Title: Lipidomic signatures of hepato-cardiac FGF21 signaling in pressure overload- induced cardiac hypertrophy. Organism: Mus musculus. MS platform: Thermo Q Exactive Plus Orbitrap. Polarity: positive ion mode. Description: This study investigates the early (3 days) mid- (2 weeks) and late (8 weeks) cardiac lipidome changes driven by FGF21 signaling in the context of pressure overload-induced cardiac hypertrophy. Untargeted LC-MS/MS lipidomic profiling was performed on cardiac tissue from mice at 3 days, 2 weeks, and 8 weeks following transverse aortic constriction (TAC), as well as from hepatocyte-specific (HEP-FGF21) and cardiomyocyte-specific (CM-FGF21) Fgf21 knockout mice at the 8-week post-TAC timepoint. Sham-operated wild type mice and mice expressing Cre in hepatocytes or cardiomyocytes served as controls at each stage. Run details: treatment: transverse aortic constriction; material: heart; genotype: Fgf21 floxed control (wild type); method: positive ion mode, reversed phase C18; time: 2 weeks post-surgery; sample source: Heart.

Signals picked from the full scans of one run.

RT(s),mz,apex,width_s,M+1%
316,705.5254,2.7e5,18,-
316,859.0224,2.3e5,9,-
316,933.4935,2.3e5,19,-
316,1267.3302,1.7e5,12,187
317,885.5461,7.0e5,8,58
317,788.5562,4.3e5,7,-
317,1273.8066,3.5e5,10,185
317,331.2619,2.8e5,8,-
317,714.5424,2.5e5,7,-
317,1257.3374,1.4e5,9,-
317,208.0150,1.1e5,5,-
318,207.7657,1.2e6,7,-
318,495.8880,8.4e5,7,66
318,554.3952,5.6e5,13,-
318,207.7628,5.1e5,7,-
318,902.5511,3.7e5,6,-
318,831.3467,3.5e5,7,-
318,765.5261,3.0e5,5,-
318,330.9275,2.2e5,6,-
318,850.5912,2.0e5,12,-
318,195.1221,1.8e5,9,-
318,207.5143,1.6e5,6,-
318,434.7603,1.6e5,10,-
318,208.0165,1.5e5,4,-
319,1264.8221,2.0e5,8,-
319,809.5392,1.9e5,8,-
319,169.0858,1.3e5,210,-
319,269.2103,9.2e4,24,-
320,808.5859,1.4e6,8,40
320,835.5266,7.8e5,7,49
320,419.3122,6.3e5,6,54
320,1274.8100,5.0e5,9,-
320,1275.3095,3.2e5,9,-
320,727.5730,1.8e5,4,-
320,621.4873,1.6e5,5,-
320,764.5558,1.5e5,20,-
321,837.6133,9.2e5,6,53
321,743.5411,2.8e5,7,31
321,783.5597,2.8e5,5,-
321,829.7833,1.9e5,8,-
321,542.5652,1.2e5,69,-
322,1268.3339,1.8e5,5,-
322,860.0249,1.7e5,4,-
322,1308.3026,1.4e5,5,-
322,651.5342,1.3e5,4,-
322,1273.3076,1.3e5,3,-
322,842.0559,1.2e5,4,-
322,660.4883,8.2e4,51,-
323,1268.8345,1.3e5,5,-
323,782.5100,1.1e5,5,-
323,865.5886,1.1e5,9,-
323,168.1015,7.7e4,48,-
323,762.5419,1.0e6,9,55
323,742.5357,5.2e5,10,-
323,868.5211,4.4e5,19,69
323,784.4868,1.8e5,8,-
323,775.5085,7.9e4,3,-
323,549.4868,7.7e4,9,-
324,854.5521,6.1e5,16,-
324,1303.7882,1.9e5,4,-
324,934.4964,1.2e5,9,-
324,182.1648,8.9e4,51,-
324,176.1275,8.4e4,4,-
324,198.1483,6.7e4,11,-
325,888.5989,3.7e5,19,42
325,853.0462,1.4e5,7,-
325,920.5376,1.2e5,10,79
325,893.5194,8.4e4,6,-
325,989.5438,8.0e4,11,-
325,381.3503,7.4e4,3,-
325,1302.7861,6.8e4,5,-
326,752.5186,3.7e5,8,43
326,874.6058,3.0e5,15,57
326,152.0702,1.2e5,53,-
327,826.5372,2.5e5,9,44
327,788.5892,1.7e5,7,45
327,937.5264,1.1e5,9,56
327,515.5370,8.1e4,14,-
327,169.1695,1.7e6,61,-
327,838.5342,8.4e5,7,51
328,167.1539,1.4e6,57,-
328,1034.7960,7.9e5,7,64
328,345.6030,3.4e5,6,61
328,184.1804,2.2e5,60,-
328,862.6026,1.8e5,8,56
328,222.1119,1.4e5,19,-
328,346.2213,1.2e5,51,-
328,176.1277,8.8e4,30,-
328,352.2318,8.0e4,15,-
329,878.5733,1.2e6,6,55
329,186.0577,5.9e5,53,-
329,861.5459,5.9e5,6,45
329,711.5407,3.6e5,7,40
329,790.5754,2.9e5,12,47
329,883.5296,2.7e5,6,46
329,878.5535,1.6e5,6,-
329,1034.7691,9.9e4,6,-
329,196.1326,9.7e4,19,-
329,637.5182,9.5e4,6,-
329,914.5744,8.7e4,6,-
